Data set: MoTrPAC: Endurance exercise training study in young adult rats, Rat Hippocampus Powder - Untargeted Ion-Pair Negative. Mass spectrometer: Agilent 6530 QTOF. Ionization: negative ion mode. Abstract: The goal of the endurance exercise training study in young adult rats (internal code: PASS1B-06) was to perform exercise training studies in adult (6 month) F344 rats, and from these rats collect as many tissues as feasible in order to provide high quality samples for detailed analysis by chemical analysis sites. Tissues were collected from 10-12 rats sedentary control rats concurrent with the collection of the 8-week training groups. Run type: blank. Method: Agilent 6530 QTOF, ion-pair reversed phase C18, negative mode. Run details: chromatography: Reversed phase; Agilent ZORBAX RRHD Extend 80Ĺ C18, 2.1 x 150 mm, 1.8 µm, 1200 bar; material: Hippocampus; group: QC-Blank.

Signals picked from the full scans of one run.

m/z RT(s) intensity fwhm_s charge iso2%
310.203 21 3.6e3 7 1 -
59.014 22 4.4e3 12 - -
116.929 57 3.9e3 15 - -
966.962 61 2.6e3 6 - -
872.999 62 1.9e4 6 1 -
936.967 62 6.3e3 7 - -
980.992 62 4.2e3 6 - -
1062.991 62 3.0e3 5 - -
611.022 62 2.2e3 5 - -
790.999 63 1.7e4 6 1 -
955.000 63 1.7e4 6 1 -
1037.000 63 1.6e4 6 1 -
1119.002 63 1.4e4 5 1 -
223.013 63 1.3e4 6 - -
907.044 63 1.2e4 6 1 -
579.045 63 6.8e3 6 - -
1023.007 63 6.4e3 4 1 -
1018.967 63 5.8e3 6 - -
1126.515 63 5.3e3 4 - -
988.987 63 5.1e3 6 1 -
710.001 63 3.5e3 6 - -
775.022 63 3.3e3 5 - -
1021.010 63 3.0e3 4 - -
939.021 63 2.8e3 5 - -
998.999 63 2.7e3 8 - -
715.016 64 3.9e5 5 1 6
797.016 64 3.4e5 5 1 7
633.016 64 3.4e5 6 1 5
879.017 64 3.0e5 5 1 8
961.017 64 2.6e5 5 1 10
551.015 64 2.5e5 6 1 4
1043.017 64 2.0e5 5 1 -
1125.017 64 1.5e5 5 1 -
469.014 64 1.4e5 6 1 3
387.014 64 9.7e4 6 1 3
1003.004 64 6.1e4 6 1 -
1085.005 64 5.1e4 6 1 14
1167.005 64 4.6e4 6 1 -
305.013 64 4.5e4 6 1 -
141.012 64 3.8e4 6 1 -
